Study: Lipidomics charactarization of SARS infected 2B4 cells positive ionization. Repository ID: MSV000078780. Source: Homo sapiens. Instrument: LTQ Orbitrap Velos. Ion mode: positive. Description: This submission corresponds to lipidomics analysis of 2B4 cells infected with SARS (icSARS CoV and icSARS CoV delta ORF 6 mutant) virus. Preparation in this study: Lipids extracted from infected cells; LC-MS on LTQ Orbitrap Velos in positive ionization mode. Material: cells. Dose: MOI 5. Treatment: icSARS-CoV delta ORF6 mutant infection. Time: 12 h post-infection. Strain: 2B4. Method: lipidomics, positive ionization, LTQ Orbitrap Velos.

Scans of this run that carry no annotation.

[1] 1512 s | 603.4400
346.2698: 100 | 265.2109: 90 | 585.4880: 60 | 345.2679: 57 | 319.2425: 54 | 263.2060: 42 | 547.5070: 38 | 341.3412: 32
320.2938: 30 | 239.1618: 28 | 529.5272: 28 | 321.2755: 27 | 528.5048: 27 | 546.7316: 25 | 266.2599: 25 | 290.3002: 24
313.2426: 24 | 163.0968: 23 | 289.2405: 23 | 314.2994: 23 | 347.3240: 22 | 586.5166: 21 | 264.2123: 21 | 175.1285: 20
272.2222: 19 | 240.1951: 19 | 247.2060: 19 | 459.3784: 18

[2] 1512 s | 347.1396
291.0779: 100 | 347.1401: 43 | 197.0359: 21 | 215.0466: 4

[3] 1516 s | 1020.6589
1002.6982: 100 | 974.7539: 65 | 985.7625: 42 | 891.7104: 38 | 779.4791: 38 | 835.5286: 31 | 964.6503: 29 | 286.3343: 27
1003.5416: 26 | 946.6448: 25 | 929.7121: 24 | 934.2362: 23 | 1015.1051: 21 | 973.8369: 21 | 931.6952: 17 | 799.6358: 17
660.2694: 17 | 984.6967: 15 | 893.2322: 14 | 610.6696: 14 | 817.6283: 13 | 873.5785: 12 | 740.2634: 12 | 879.7966: 12
979.6331: 11 | 977.5580: 11 | 992.6373: 11 | 971.6666: 10

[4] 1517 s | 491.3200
435.2566: 100 | 491.3157: 80 | 379.1932: 69 | 378.1900: 38 | 210.1847: 36 | 434.2522: 30 | 322.1272: 15 | 323.1292: 13
227.2114: 8 | 233.1523: 6 | 377.1885: 6 | 321.1241: 4 | 435.1985: 4 | 474.4249: 3 | 97.1011: 2 | 287.1734: 2
199.1279: 2 | 178.1553: 2 | 331.9932: 2

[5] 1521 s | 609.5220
281.2154: 100 | 553.3296: 46 | 591.4559: 44 | 225.1925: 36 | 321.1786: 33 | 263.2452: 25 | 592.3611: 24 | 293.2202: 23
369.2422: 23 | 155.0739: 20 | 355.0442: 20 | 573.5424: 19 | 265.1080: 19 | 141.0559: 17 | 367.2570: 15 | 169.0872: 14
339.9151: 11 | 322.2903: 11 | 574.3318: 11 | 311.1949: 10 | 535.1643: 9 | 298.3141: 9 | 590.5700: 8 | 497.2659: 8
239.2103: 7 | 183.1639: 7 | 341.0551: 7 | 299.3499: 7

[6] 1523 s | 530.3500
513.3251: 100 | 474.2952: 67 | 473.2889: 43 | 512.3815: 16 | 475.2985: 8 | 389.2921: 7 | 418.2441: 4 | 417.1869: 3
271.3176: 3 | 270.3094: 3 | 511.4163: 3 | 456.3205: 3 | 514.1704: 2 | 495.4315: 2

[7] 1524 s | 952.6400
823.5080: 100 | 767.4530: 82 | 822.4222: 38 | 766.5365: 33 | 805.5214: 30 | 711.4149: 22 | 749.5452: 18 | 861.5972: 17
917.6783: 16 | 879.6293: 14 | 804.5684: 11 | 710.4321: 11 | 748.4351: 7 | 765.4255: 6 | 692.4726: 5 | 878.3719: 4
934.8723: 4 | 860.5974: 3 | 709.5212: 3 | 693.4571: 3 | 899.7131: 2

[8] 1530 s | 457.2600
401.2206: 100 | 357.2598: 38 | 439.2525: 31 | 301.1803: 10 | 401.9283: 5 | 345.1465: 4 | 383.1962: 3 | 373.2396: 3
355.2237: 2 | 371.1783: 2

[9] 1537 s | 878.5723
860.6492: 100 | 568.4437: 31 | 861.6556: 23 | 844.6531: 20 | 693.6485: 19 | 842.6824: 19 | 579.5422: 17 | 791.3463: 16
843.6478: 16 | 834.7425: 12 | 184.0604: 11 | 577.5720: 10 | 850.2838: 10 | 679.4688: 8 | 744.8656: 8 | 859.9789: 8
641.5818: 7 | 832.5412: 7 | 729.5063: 7 | 618.5446: 7 | 737.7706: 7 | 826.6513: 7 | 822.6627: 6 | 339.2776: 6
757.6244: 6 | 818.7217: 6 | 540.1641: 6 | 788.8321: 6

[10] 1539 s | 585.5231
269.1964: 100 | 297.1384: 92 | 298.1612: 65 | 203.1647: 30 | 281.2143: 27 | 287.2022: 23 | 299.2760: 18 | 271.2271: 15
353.2858: 12 | 225.1642: 12 | 567.3796: 11 | 529.3286: 10 | 171.0901: 9 | 241.1334: 9 | 213.1101: 9 | 157.0652: 9
185.1103: 8 | 263.1851: 8 | 199.1063: 7 | 201.1510: 7 | 187.1814: 7 | 131.0279: 6 | 169.0929: 6 | 343.2622: 6
515.3485: 6 | 189.1784: 6 | 155.1778: 5 | 159.0889: 5

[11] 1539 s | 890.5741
872.7730: 100 | 548.5961: 27 | 854.6401: 23 | 705.5809: 22 | 505.2933: 19 | 861.6570: 18 | 873.6480: 17 | 630.6031: 16
834.7208: 15 | 855.6825: 15 | 631.5938: 15 | 286.9470: 13 | 566.6116: 12 | 609.7733: 9 | 283.0321: 9 | 799.6727: 9
506.3271: 9 | 860.5637: 8 | 847.4305: 7 | 761.5034: 7 | 749.3076: 6 | 674.6526: 6 | 871.3074: 6 | 836.7106: 6
591.7100: 5 | 694.6702: 5 | 601.7790: 5 | 410.9545: 5

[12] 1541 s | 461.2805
405.1865: 100 | 387.1868: 24 | 443.2718: 21 | 405.8628: 4 | 331.1247: 3 | 425.2907: 2

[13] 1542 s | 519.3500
388.2108: 100 | 389.2139: 91 | 445.2766: 67 | 463.2876: 55 | 444.2731: 50 | 462.2840: 37 | 406.2214: 33 | 387.2078: 31
407.2247: 30 | 519.3522: 25 | 332.1486: 20 | 333.1508: 14 | 331.1452: 10 | 405.2190: 9 | 443.2697: 6 | 461.2797: 5
501.3416: 4 | 419.2356: 3

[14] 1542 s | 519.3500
462.3348: 100 | 463.2487: 29 | 461.4556: 17 | 444.3385: 13 | 500.3738: 7 | 406.2673: 5 | 445.3205: 4 | 388.2632: 3
501.3732: 2 | 443.3482: 2

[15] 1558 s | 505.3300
469.2604: 100 | 349.1827: 39 | 433.2839: 37 | 348.1801: 36 | 292.1175: 20 | 393.2090: 19 | 293.1192: 17 | 392.2056: 14
399.1834: 12 | 387.2379: 10 | 443.2999: 10 | 291.1151: 9 | 347.1729: 8 | 330.1661: 8 | 505.3247: 6 | 397.3112: 6
331.1707: 6 | 270.2808: 6 | 236.0544: 5 | 449.2756: 5 | 340.7031: 5 | 336.1402: 5 | 95.0853: 4 | 260.0853: 4
316.8226: 4 | 299.9071: 4 | 263.9357: 4 | 494.7607: 4

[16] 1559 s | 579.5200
266.2163: 100 | 265.2266: 72 | 240.2093: 51 | 270.2410: 48 | 239.2007: 48 | 267.2381: 36 | 322.2751: 27 | 248.2282: 22
505.5169: 21 | 562.4324: 18 | 247.2144: 18 | 241.1917: 16 | 523.4855: 16 | 561.4194: 15 | 323.2640: 15 | 321.3379: 12
504.5385: 11 | 135.0636: 10 | 151.0961: 9 | 149.0555: 9 | 249.1975: 8 | 137.0422: 7 | 291.1629: 7 | 165.1410: 7
123.0671: 7 | 522.6291: 7 | 136.0062: 6 | 292.1804: 5

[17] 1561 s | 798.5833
599.5689: 100 | 613.5641: 32 | 780.6086: 12 | 460.2912: 8 | 459.2457: 7 | 184.1224: 3

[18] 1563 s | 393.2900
337.2044: 100 | 281.1215: 91 | 280.1280: 61 | 148.9662: 54 | 149.9643: 52 | 349.1660: 33 | 150.9600: 31 | 113.0788: 28
375.2651: 28 | 114.1390: 22 | 263.0889: 19 | 262.0774: 17 | 166.9913: 16 | 279.2057: 13 | 167.9773: 10 | 168.9818: 10
331.2262: 9 | 243.1021: 5 | 260.9822: 5 | 348.1185: 5 | 225.0519: 5 | 336.1889: 5 | 242.0597: 4 | 347.2624: 4
365.3612: 4 | 185.0485: 4 | 357.2672: 3 | 376.3012: 3

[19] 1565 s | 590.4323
573.4312: 100 | 476.3407: 65 | 572.5010: 23 | 303.1847: 19 | 475.3160: 19 | 420.2384: 18 | 314.3336: 13 | 534.4372: 11
313.3266: 10 | 530.3824: 8 | 419.2244: 8 | 555.4517: 7 | 327.3534: 6 | 544.5310: 6 | 265.2483: 5 | 251.3152: 4
447.4163: 3 | 503.4222: 3 | 449.2083: 3 | 328.3913: 3 | 263.2538: 3 | 339.3332: 3 | 321.3967: 3 | 319.3290: 3
442.2440: 2 | 477.1481: 2 | 364.2770: 2

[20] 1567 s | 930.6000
912.6166: 100 | 913.7888: 40 | 874.6335: 38 | 894.8652: 24 | 901.8629: 16 | 577.7511: 15 | 886.7625: 14 | 660.6430: 12
856.4107: 12 | 870.6365: 11 | 656.6367: 10 | 745.5618: 10 | 286.9641: 10 | 339.2370: 9 | 638.2543: 9 | 883.7312: 9
843.6064: 9 | 895.6670: 8 | 690.4111: 8 | 349.3042: 8 | 654.5021: 7 | 701.7029: 7 | 674.5192: 7 | 652.7083: 7
858.7143: 7 | 845.7130: 7 | 594.9176: 7 | 357.2726: 6

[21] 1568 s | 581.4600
270.2790: 100 | 271.2823: 49 | 581.4606: 21 | 237.1119: 6 | 281.1381: 5 | 563.4498: 5 | 141.0545: 4 | 337.2008: 4
209.1169: 3 | 282.1416: 3 | 562.4464: 2 | 338.2040: 2

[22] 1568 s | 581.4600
270.2736: 100 | 271.2620: 30 | 562.5015: 20 | 563.4824: 15 | 337.1888: 7 | 525.3372: 4 | 371.0266: 3 | 338.2703: 2

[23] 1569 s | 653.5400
342.2933: 100 | 341.3029: 88 | 368.2444: 20 | 343.3126: 15 | 367.2479: 14 | 169.0612: 14 | 171.0686: 13 | 267.2175: 13
185.0970: 12 | 183.0520: 12 | 159.0764: 12 | 213.1224: 12 | 157.0437: 12 | 145.0335: 11 | 268.2140: 11 | 201.1226: 11
199.1005: 10 | 173.0815: 10 | 211.1042: 10 | 197.1029: 10 | 155.0209: 10 | 143.0278: 10 | 225.1429: 8 | 239.1329: 8
293.2060: 8 | 294.2006: 8 | 181.0821: 8 | 141.0002: 8

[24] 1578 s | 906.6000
888.6376: 100 | 889.6891: 74 | 646.6271: 40 | 707.6505: 23 | 627.7528: 22 | 877.7514: 21 | 665.3558: 21 | 871.6395: 20
870.7256: 18 | 860.1237: 16 | 777.4716: 16 | 755.5756: 14 | 721.3395: 14 | 341.2595: 13 | 846.6561: 13 | 847.6101: 13
579.6290: 12 | 688.5854: 12 | 815.6127: 12 | 876.6211: 11 | 745.6161: 11 | 680.3420: 10 | 624.5873: 10 | 633.7035: 9
857.5849: 9 | 628.6978: 9 | 623.6307: 9 | 417.3453: 8

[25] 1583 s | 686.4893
228.1195: 100 | 669.5004: 62 | 459.2859: 27 | 403.2083: 16 | 175.0750: 9 | 193.1048: 7 | 613.4041: 6 | 347.1387: 6
668.6019: 4 | 211.0921: 4 | 427.2339: 3 | 630.4402: 2

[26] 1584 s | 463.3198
407.1992: 100 | 445.3681: 95 | 446.2740: 39 | 425.3911: 27 | 290.1963: 26 | 448.4234: 25 | 435.3924: 19 | 390.2519: 17
337.1581: 15 | 333.2439: 10 | 197.0831: 10 | 355.3896: 9 | 454.8777: 9 | 341.2827: 8 | 225.1445: 7 | 449.4017: 6
434.4887: 6 | 295.1668: 6 | 427.4560: 6 | 447.2542: 5 | 123.0958: 5 | 403.3834: 5 | 226.1754: 4 | 389.4797: 4
351.3131: 4 | 233.2648: 4 | 267.1397: 4 | 454.2226: 4

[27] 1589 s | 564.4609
270.2828: 100 | 546.4992: 47 | 321.2150: 21

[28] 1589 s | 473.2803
417.2181: 100 | 361.1558: 51 | 427.3175: 11 | 305.0931: 9 | 473.2825: 7 | 211.0516: 5 | 373.2701: 4 | 185.1535: 4
435.2811: 4

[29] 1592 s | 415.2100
119.0533: 100 | 295.1054: 26 | 299.2275: 19 | 359.2665: 17 | 397.2851: 9 | 277.0835: 8 | 127.0189: 7 | 133.0459: 6
313.3022: 5 | 279.1321: 4 | 247.0563: 3 | 257.1539: 3 | 91.0758: 3 | 341.2372: 3 | 288.3494: 2 | 259.1104: 2
117.0701: 2 | 151.0723: 2

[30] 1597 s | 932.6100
914.7120: 100 | 286.9215: 85 | 932.6078: 62 | 627.6597: 40 | 747.5598: 37 | 876.6207: 21 | 691.3082: 21 | 803.4564: 20
897.5496: 20 | 903.7637: 19 | 785.5505: 19 | 915.6505: 14 | 729.4736: 13 | 288.0595: 12 | 736.6923: 11 | 635.3587: 11
581.3827: 9 | 896.7169: 9 | 648.3437: 9 | 841.2905: 9 | 673.4479: 9 | 639.6351: 8 | 628.5876: 8 | 923.0152: 8
859.5529: 7 | 858.8035: 6 | 654.5771: 6 | 677.3895: 5

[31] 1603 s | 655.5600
370.2693: 100 | 342.2932: 97 | 341.2994: 93 | 369.2744: 75 | 213.1020: 43 | 201.1111: 42 | 599.3766: 42 | 267.2239: 40
199.0990: 38 | 185.0673: 37 | 171.0991: 37 | 159.0701: 36 | 268.2296: 34 | 173.0732: 31 | 157.0667: 30 | 145.0553: 29
637.4998: 28 | 314.2177: 28 | 202.1189: 26 | 521.3793: 25 | 313.2278: 25 | 214.1225: 25 | 143.0274: 25 | 183.0692: 23
200.1074: 22 | 187.1013: 22 | 161.0833: 21 | 371.2942: 21

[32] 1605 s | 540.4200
270.2789: 100 | 540.4205: 70 | 521.4390: 25 | 271.2823: 23 | 288.2899: 15 | 522.4094: 14 | 484.3629: 11 | 296.1936: 6
295.1898: 5 | 358.2214: 5 | 357.2461: 5 | 340.2111: 4 | 195.1378: 4 | 339.2354: 4 | 356.2413: 4 | 289.2929: 3
338.2322: 3 | 272.2861: 3 | 340.3206: 3 | 413.3071: 3 | 316.2841: 3 | 344.2788: 3 | 412.3006: 3 | 466.3537: 2

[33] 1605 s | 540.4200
522.4705: 100 | 270.2862: 84 | 521.5244: 63 | 484.4072: 39 | 271.2827: 28 | 288.2917: 17 | 340.3328: 8 | 358.2581: 8
523.4325: 7 | 316.3068: 7 | 344.2819: 6 | 289.3155: 6 | 296.2142: 5 | 272.3072: 5 | 345.3139: 4 | 295.2040: 4
466.3920: 4 | 281.2215: 4 | 414.4072: 3 | 357.2852: 3 | 298.3124: 3 | 496.5060: 3 | 297.2094: 2 | 356.2921: 2

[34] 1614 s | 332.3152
121.9925: 100 | 314.3468: 89 | 284.2448: 62 | 315.2198: 26 | 313.3235: 17 | 276.1043: 15 | 297.2679: 15 | 275.0910: 7
262.3252: 7 | 233.1179: 7 | 277.0042: 6 | 248.2090: 6 | 86.1128: 6 | 93.1268: 6 | 74.1068: 6 | 316.1815: 5
296.1342: 5 | 254.1007: 4 | 234.0953: 4 | 304.1922: 4 | 118.1325: 4 | 205.1343: 4 | 291.1350: 3 | 177.0449: 3
149.9712: 3 | 322.7169: 3 | 290.2908: 3 | 107.0626: 3

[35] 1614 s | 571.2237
554.1046: 100 | 197.1167: 18 | 515.3396: 12 | 339.9749: 12 | 552.5044: 7 | 514.3561: 5

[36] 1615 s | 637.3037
581.2763: 100 | 259.1196: 20 | 619.4710: 13 | 525.3249: 6 | 618.5670: 4 | 620.3824: 4 | 602.3955: 3 | 183.9178: 3
582.3511: 3 | 629.0563: 3 | 260.0739: 2

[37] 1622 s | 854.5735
836.6133: 100 | 655.6061: 83 | 837.5759: 31 | 544.3694: 30 | 669.6165: 30 | 184.0839: 24 | 835.7672: 23 | 259.1081: 23
794.6808: 20 | 756.6409: 19 | 628.6453: 17 | 819.7154: 17 | 338.3189: 14 | 818.6710: 12 | 579.5994: 11 | 517.4032: 11
716.5830: 10 | 653.6722: 10 | 627.6428: 8 | 577.5629: 8 | 799.6478: 7 | 795.7554: 7 | 796.6149: 6 | 846.2233: 6
654.7726: 5 | 713.6671: 5 | 578.5336: 5 | 793.8404: 4

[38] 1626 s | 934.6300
674.5449: 100 | 916.6866: 23 | 283.0280: 16 | 673.6257: 16 | 905.6715: 8 | 692.5330: 8 | 898.6717: 6 | 675.8712: 6
676.6297: 6 | 899.5957: 5 | 652.5652: 5 | 654.6519: 5 | 878.7404: 4 | 653.6776: 4 | 738.6159: 4 | 605.7144: 3
667.3647: 3 | 604.4948: 3 | 650.4355: 3 | 888.6760: 3 | 287.0046: 3 | 749.5609: 2 | 280.9798: 2 | 596.2912: 2
659.5515: 2 | 593.3240: 2 | 713.5010: 2 | 744.5652: 2

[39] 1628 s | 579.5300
270.2429: 100 | 562.4713: 44 | 266.2350: 31 | 561.4533: 23 | 265.2166: 18 | 523.3610: 17 | 239.1743: 15 | 240.2139: 14
267.2875: 13 | 505.4918: 12 | 322.2657: 10 | 337.1848: 10 | 248.2178: 6 | 323.3015: 6 | 241.2578: 6 | 321.3544: 6
237.2577: 5 | 238.2292: 5 | 571.2451: 5 | 247.1946: 5 | 135.0266: 5 | 549.3717: 4 | 524.4995: 4 | 487.4012: 4
165.0929: 4 | 137.1295: 3 | 543.3719: 3 | 151.1708: 3

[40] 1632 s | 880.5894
862.5932: 100 | 570.4827: 47 | 793.6110: 39 | 863.2201: 18 | 599.6325: 14 | 844.8438: 13 | 863.8817: 13 | 184.0638: 12
782.8135: 11 | 746.7541: 11 | 794.5468: 10 | 579.8757: 10 | 845.7078: 10 | 651.6400: 10 | 283.2095: 10 | 837.6995: 9
723.7296: 9 | 607.7147: 9 | 681.6880: 8 | 605.6841: 8 | 827.7583: 7 | 788.0990: 7 | 820.2791: 7 | 817.6156: 7
636.8588: 6 | 493.4967: 6 | 652.6477: 6 | 851.7567: 6

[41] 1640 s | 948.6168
819.4747: 100 | 931.7446: 60 | 930.8185: 58 | 875.5234: 54 | 913.7462: 46 | 857.6693: 30 | 801.5061: 29 | 653.5193: 27
763.4668: 23 | 629.6921: 17 | 527.4099: 16 | 688.6857: 14 | 912.4457: 13 | 892.6400: 12 | 545.4075: 10 | 583.4043: 9
689.3550: 9 | 672.5015: 8 | 705.5476: 8 | 671.4721: 7 | 886.7227: 7 | 707.4019: 7 | 745.4016: 6 | 627.6721: 6
599.4744: 6 | 567.3531: 6 | 692.3484: 6 | 686.5168: 5

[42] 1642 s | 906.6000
888.7844: 100 | 707.6293: 22 | 870.7222: 22 | 877.6398: 21 | 740.6073: 18 | 577.9242: 16 | 648.4543: 16 | 833.6522: 14
850.6255: 12 | 679.3486: 12 | 283.1843: 12 | 663.5598: 12 | 470.4467: 12 | 587.6506: 11 | 847.1605: 10 | 788.6304: 10
628.7434: 10 | 475.4608: 9 | 836.5125: 9 | 347.2500: 9 | 368.4142: 8 | 549.3585: 8 | 876.6790: 7 | 731.3595: 7
789.5016: 7 | 546.4095: 7 | 721.7430: 7 | 739.6368: 7

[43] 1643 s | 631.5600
346.2755: 100 | 345.2906: 74 | 631.5686: 50 | 290.2385: 26 | 556.5679: 24 | 267.2586: 23 | 289.2343: 22 | 342.3102: 21
268.2569: 20 | 163.1095: 19 | 347.2529: 18 | 272.2193: 17 | 271.2247: 17 | 341.3004: 16 | 575.4221: 13 | 189.1353: 12
574.5980: 12 | 328.2951: 11 | 175.1158: 11 | 145.0738: 11 | 343.2948: 11 | 161.0970: 10 | 327.2699: 9 | 557.5529: 9
201.1171: 9 | 187.1122: 9 | 538.5543: 9 | 164.1024: 9

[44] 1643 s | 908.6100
648.6033: 100 | 650.6633: 98 | 890.6548: 98 | 879.6215: 91 | 628.6507: 23 | 281.0053: 23 | 872.7585: 22 | 626.7251: 21
283.0010: 18 | 873.6031: 16 | 683.7236: 15 | 891.6199: 15 | 848.5397: 13 | 712.6920: 13 | 852.6910: 13 | 287.0762: 13
651.7031: 13 | 647.6878: 13 | 649.6022: 10 | 653.6639: 10 | 836.5925: 10 | 863.0389: 10 | 880.7355: 9 | 849.4494: 8
669.5659: 8 | 723.5689: 8 | 627.7176: 8 | 747.9667: 7

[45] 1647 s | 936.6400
751.4678: 100 | 750.5269: 56 | 676.5708: 32 | 695.4097: 28 | 807.4965: 27 | 733.4821: 26 | 901.6736: 22 | 694.4422: 22
789.5723: 17 | 732.4896: 16 | 845.6243: 14 | 749.6066: 13 | 863.3846: 11 | 806.4461: 10 | 693.2881: 6 | 677.4460: 5
283.0210: 5 | 675.5134: 5 | 528.4125: 5 | 639.4087: 5 | 638.3532: 5 | 529.3771: 5 | 788.5574: 4 | 752.1333: 3
641.5272: 3 | 918.7197: 3 | 527.3435: 2 | 585.4283: 2

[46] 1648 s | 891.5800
631.6147: 100 | 873.6102: 44 | 630.6058: 30 | 629.5649: 23 | 862.7587: 10 | 706.7056: 7 | 874.6898: 6 | 611.4620: 6
346.3144: 5 | 567.4759: 5 | 855.5223: 5 | 606.4662: 4 | 831.6475: 4 | 345.3537: 4 | 632.4401: 4 | 607.4734: 4
835.3334: 4 | 342.3272: 4 | 539.3956: 4 | 505.3433: 3 | 856.5827: 3 | 584.4700: 3 | 341.3863: 3 | 649.6035: 3
848.5217: 3 | 651.5768: 3 | 628.7246: 3 | 633.3754: 3

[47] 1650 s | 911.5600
651.5894: 100 | 283.0137: 46 | 629.6241: 23 | 669.5951: 6 | 652.3054: 4 | 650.6194: 3 | 627.3320: 2

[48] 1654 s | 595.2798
578.2044: 100 | 239.1779: 34 | 322.0047: 26 | 539.3774: 3 | 576.4962: 3 | 538.5542: 2

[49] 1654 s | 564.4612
564.4670: 100 | 270.2375: 81 | 546.4707: 65 | 321.1608: 21 | 458.1779: 6 | 547.4134: 6 | 508.3898: 4 | 332.3605: 3
398.1639: 3 | 382.2533: 2 | 271.1309: 2 | 249.0625: 2 | 457.2828: 2 | 231.1079: 2 | 518.4487: 2 | 171.1261: 2

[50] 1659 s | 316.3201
298.2821: 100 | 270.3078: 65 | 106.1405: 38 | 260.2730: 33 | 261.1418: 12 | 246.1506: 11 | 297.3571: 11 | 259.1965: 10
299.1814: 9 | 204.1022: 7 | 187.1956: 6 | 161.1896: 6 | 255.7613: 5 | 228.2433: 5 | 242.2188: 5 | 171.1362: 4
273.3192: 4 | 233.2404: 4 | 232.2923: 3 | 226.1943: 3 | 159.0341: 3 | 308.1336: 3 | 192.1146: 3 | 254.2298: 2
172.1246: 2 | 165.1290: 2 | 305.3412: 2 | 163.0819: 2

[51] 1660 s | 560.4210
542.4786: 100 | 504.3629: 99 | 543.4142: 50 | 524.3550: 15 | 500.5137: 14 | 251.1758: 11 | 514.3676: 11 | 522.4599: 10
473.4144: 10 | 525.4663: 9 | 417.1872: 9 | 301.1858: 8 | 530.5166: 8 | 501.4471: 8 | 218.0172: 7 | 239.2079: 6
397.2942: 6 | 532.4142: 5 | 257.3094: 5 | 279.3203: 5 | 518.4331: 4 | 503.4242: 4 | 209.0784: 3 | 238.1123: 3
288.3036: 3 | 486.4037: 3 | 458.2643: 3 | 270.3151: 3
